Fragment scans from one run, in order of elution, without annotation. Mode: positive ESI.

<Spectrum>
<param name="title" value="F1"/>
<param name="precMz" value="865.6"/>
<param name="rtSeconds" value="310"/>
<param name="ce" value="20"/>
<mz>87.0 87.1 89.1 103.1 133.1 145.1 147.1 177.1 450.3</mz>
<I>28 31 100 76 45 26 49 32 40</I>
</Spectrum>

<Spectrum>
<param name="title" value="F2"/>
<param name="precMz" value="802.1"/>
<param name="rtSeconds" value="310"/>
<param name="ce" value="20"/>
<mz>87.0 87.1 89.1 101.1 103.1 117.1 133.1 147.1 159.1 177.1 191.1 301.1 351.2 450.3</mz>
<I>21 26 100 17 53 17 82 48 22 39 35 15 76 17</I>
</Spectrum>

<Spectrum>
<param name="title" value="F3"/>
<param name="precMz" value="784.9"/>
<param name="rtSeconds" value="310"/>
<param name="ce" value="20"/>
<mz>87.1 89.1 101.1 103.1 133.1 147.1 177.1 184.1 191.1 333.2 334.2 450.3 782.6 784.6</mz>
<I>25 98 23 40 77 33 28 62 18 100 34 19 45 46</I>
</Spectrum>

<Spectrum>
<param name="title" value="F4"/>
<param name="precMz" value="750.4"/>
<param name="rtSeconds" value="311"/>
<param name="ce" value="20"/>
<mz>89.1 103.1 133.1 147.1 177.1 299.1 301.1 302.1 750.4</mz>
<I>15 7 9 5 5 10 100 19 17</I>
</Spectrum>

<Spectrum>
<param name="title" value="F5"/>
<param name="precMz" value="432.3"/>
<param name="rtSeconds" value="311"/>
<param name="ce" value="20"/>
<mz>76.0 119.1 135.1 158.1 201.2 321.3 339.3 340.3 414.3 415.2 415.3 432.3</mz>
<I>7 30 10 10 8 10 18 8 100 9 24 20</I>
</Spectrum>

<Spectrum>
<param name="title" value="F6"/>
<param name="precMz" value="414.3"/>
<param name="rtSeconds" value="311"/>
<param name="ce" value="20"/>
<mz>76.0 119.1 339.3 414.3</mz>
<I>15 24 18 100</I>
</Spectrum>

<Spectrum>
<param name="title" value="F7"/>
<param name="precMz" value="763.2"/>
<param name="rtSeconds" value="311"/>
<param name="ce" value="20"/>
<mz>87.0 87.1 89.1 103.1 129.1 133.1 147.1 159.1 177.1 184.1 191.1 315.1 760.6 761.6</mz>
<I>18 19 100 54 25 97 47 17 28 41 28 31 30 21</I>
</Spectrum>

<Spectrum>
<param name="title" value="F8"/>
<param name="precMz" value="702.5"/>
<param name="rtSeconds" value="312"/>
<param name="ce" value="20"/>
<mz>89.1 101.1 103.1 117.1 131.1 133.1 147.1 177.1 184.1 191.1 205.2 257.2 414.3</mz>
<I>100 17 47 18 16 49 41 24 46 35 13 19 18</I>
</Spectrum>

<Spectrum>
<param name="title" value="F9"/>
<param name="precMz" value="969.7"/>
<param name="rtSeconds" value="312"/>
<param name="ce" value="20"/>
<mz>520.3 521.4 522.4 523.4 524.4 525.4</mz>
<I>100 23 38 11 26 4</I>
</Spectrum>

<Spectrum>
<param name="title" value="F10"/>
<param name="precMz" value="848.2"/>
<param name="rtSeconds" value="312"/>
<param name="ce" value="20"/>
<mz>87.0 89.1 101.1 103.1 115.1 133.1 147.1 159.1 177.1 191.1</mz>
<I>34 100 33 54 22 85 55 26 40 20</I>
</Spectrum>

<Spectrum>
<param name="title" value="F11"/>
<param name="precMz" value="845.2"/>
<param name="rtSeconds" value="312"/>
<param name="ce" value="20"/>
<mz>87.0 87.1 89.1 101.1 101.1 103.1 117.1 133.1 147.1 161.1 177.1 191.1 450.3</mz>
<I>20 20 100 26 27 65 21 82 42 21 30 29 28</I>
</Spectrum>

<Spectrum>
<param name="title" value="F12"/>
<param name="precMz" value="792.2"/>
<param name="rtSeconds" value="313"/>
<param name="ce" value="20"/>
<mz>87.0 87.1 89.1 101.1 101.1 103.1 117.1 133.1 147.1 159.1 177.1 191.1 205.2 496.3</mz>
<I>20 27 100 19 21 44 18 76 61 15 18 30 18 37</I>
</Spectrum>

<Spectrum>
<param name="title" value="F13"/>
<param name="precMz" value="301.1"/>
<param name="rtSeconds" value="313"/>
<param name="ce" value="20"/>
<mz>255.1 299.1 301.1</mz>
<I>93 67 100</I>
</Spectrum>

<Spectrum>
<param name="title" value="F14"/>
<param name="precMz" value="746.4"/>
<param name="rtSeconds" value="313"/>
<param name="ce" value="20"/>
<mz>89.1 103.1 133.1 147.1 299.1 300.1 301.1 302.1</mz>
<I>19 11 16 10 22 4 100 6</I>
</Spectrum>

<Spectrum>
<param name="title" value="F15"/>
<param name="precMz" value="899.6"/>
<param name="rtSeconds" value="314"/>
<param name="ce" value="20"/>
<mz>414.3 415.3 432.3 433.3 450.3 451.3 452.3 899.6</mz>
<I>23 8 40 11 100 27 5 66</I>
</Spectrum>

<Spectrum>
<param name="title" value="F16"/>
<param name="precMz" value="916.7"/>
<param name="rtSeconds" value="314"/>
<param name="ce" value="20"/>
<mz>414.3 432.3 433.3 450.3 451.3 452.3 467.4 468.3 468.4 899.6 900.6 901.7 916.7</mz>
<I>7 20 5 100 34 5 17 5 7 46 27 7 7</I>
</Spectrum>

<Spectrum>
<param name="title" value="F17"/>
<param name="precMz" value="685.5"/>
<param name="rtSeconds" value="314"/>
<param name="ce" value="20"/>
<mz>87.0 89.1 103.1 133.1 147.1 177.1 191.1</mz>
<I>18 100 41 63 51 23 28</I>
</Spectrum>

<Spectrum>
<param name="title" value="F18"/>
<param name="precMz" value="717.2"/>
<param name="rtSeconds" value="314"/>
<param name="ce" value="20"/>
<mz>73.0 73.1 85.1 87.0 89.1 101.1 101.1 103.1 129.1 133.1 147.1 177.1 191.1 235.2</mz>
<I>10 11 13 12 100 11 11 37 15 67 37 21 18 12</I>
</Spectrum>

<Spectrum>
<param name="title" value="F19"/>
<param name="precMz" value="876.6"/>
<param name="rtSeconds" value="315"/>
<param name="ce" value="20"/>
<mz>89.1 103.1 133.1 147.1 177.1 191.1 432.3 450.3 451.3 452.3 467.4 858.6 859.6 876.7</mz>
<I>22 16 19 11 8 7 12 100 31 8 17 22 12 9</I>
</Spectrum>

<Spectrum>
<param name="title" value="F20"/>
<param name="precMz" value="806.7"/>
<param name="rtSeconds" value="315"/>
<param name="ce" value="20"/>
<mz>87.0 89.1 101.1 101.1 103.1 131.1 133.1 145.1 147.1 177.1 184.1 191.1 205.1 806.6</mz>
<I>25 100 19 16 39 16 84 17 38 24 19 29 17 21</I>
</Spectrum>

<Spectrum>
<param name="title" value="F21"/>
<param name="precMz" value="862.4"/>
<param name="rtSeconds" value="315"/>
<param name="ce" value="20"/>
<mz>87.1 89.1 101.1 103.1 117.1 131.1 133.1 145.1 147.1 177.1 191.1 432.3 450.3 451.3</mz>
<I>20 100 35 38 19 21 88 18 48 20 27 16 38 26</I>
</Spectrum>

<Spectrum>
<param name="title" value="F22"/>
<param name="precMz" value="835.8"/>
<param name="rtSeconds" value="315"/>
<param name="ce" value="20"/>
<mz>73.1 87.0 87.1 89.1 101.1 101.1 103.1 115.1 117.1 131.1 133.1 147.1 177.1 191.1</mz>
<I>19 22 27 93 23 33 75 21 19 18 100 52 29 24</I>
</Spectrum>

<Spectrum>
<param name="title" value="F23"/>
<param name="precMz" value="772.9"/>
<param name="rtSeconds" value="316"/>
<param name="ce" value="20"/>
<mz>73.1 87.1 89.1 101.1 101.1 103.1 117.1 129.1 133.1 147.1 159.1 161.1 177.1 191.1</mz>
<I>17 23 100 19 20 54 18 16 84 50 17 19 36 38</I>
</Spectrum>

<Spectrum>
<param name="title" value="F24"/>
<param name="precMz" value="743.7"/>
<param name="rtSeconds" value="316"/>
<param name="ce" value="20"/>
<mz>87.0 87.1 89.1 101.1 101.1 103.1 117.1 129.1 133.1 147.1 161.1 177.1 191.1 299.1</mz>
<I>19 15 100 20 14 48 17 14 66 24 14 24 21 23</I>
</Spectrum>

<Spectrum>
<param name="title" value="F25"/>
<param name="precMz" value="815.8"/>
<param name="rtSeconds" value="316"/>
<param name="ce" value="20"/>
<mz>87.0 87.1 89.1 90.1 101.1 101.1 103.1 117.1 129.1 133.1 147.1 177.1 191.1 496.4</mz>
<I>21 26 100 17 21 18 60 20 20 81 46 32 30 17</I>
</Spectrum>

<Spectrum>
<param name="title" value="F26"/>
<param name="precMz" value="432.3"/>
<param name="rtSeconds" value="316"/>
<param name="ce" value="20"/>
<mz>76.0 119.1 135.1 158.1 321.3 339.3 414.3 415.2 415.3 416.3 432.3</mz>
<I>11 14 7 6 6 16 100 4 27 6 15</I>
</Spectrum>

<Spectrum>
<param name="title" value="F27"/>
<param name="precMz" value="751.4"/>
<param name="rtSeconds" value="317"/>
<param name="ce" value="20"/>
<mz>89.1 133.1 147.1 299.1 301.1 302.1 751.4</mz>
<I>9 7 4 6 100 18 8</I>
</Spectrum>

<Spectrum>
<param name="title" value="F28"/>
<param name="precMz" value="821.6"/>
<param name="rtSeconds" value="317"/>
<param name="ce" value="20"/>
<mz>87.0 87.1 89.1 101.1 103.1 115.1 117.1 133.1 145.1 147.1 177.1 191.1 520.3 821.6</mz>
<I>23 28 100 20 57 21 19 86 18 42 22 32 30 24</I>
</Spectrum>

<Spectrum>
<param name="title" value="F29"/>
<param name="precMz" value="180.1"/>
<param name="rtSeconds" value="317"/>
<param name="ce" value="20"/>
<mz>95.1 105.0 106.0</mz>
<I>7 100 8</I>
</Spectrum>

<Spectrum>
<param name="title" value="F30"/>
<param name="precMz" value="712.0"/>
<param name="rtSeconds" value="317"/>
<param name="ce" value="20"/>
<mz>87.0 89.1 101.1 101.1 103.1 117.1 129.1 133.1 145.1 147.1 177.1 191.1 235.2 301.1</mz>
<I>15 100 15 13 48 14 13 67 15 33 39 24 17 15</I>
</Spectrum>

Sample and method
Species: Homo sapiens
Acquired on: Bruker Impact II QqTOF
Preparation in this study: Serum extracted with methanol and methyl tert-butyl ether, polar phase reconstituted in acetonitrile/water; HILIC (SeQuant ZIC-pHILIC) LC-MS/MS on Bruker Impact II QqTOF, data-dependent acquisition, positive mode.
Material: serum
Clinical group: compensated NAFLD-related cirrhosis
Method: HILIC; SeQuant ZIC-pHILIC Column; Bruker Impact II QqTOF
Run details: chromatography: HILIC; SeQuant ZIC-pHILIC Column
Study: Cirrhosis-related metabolomics study
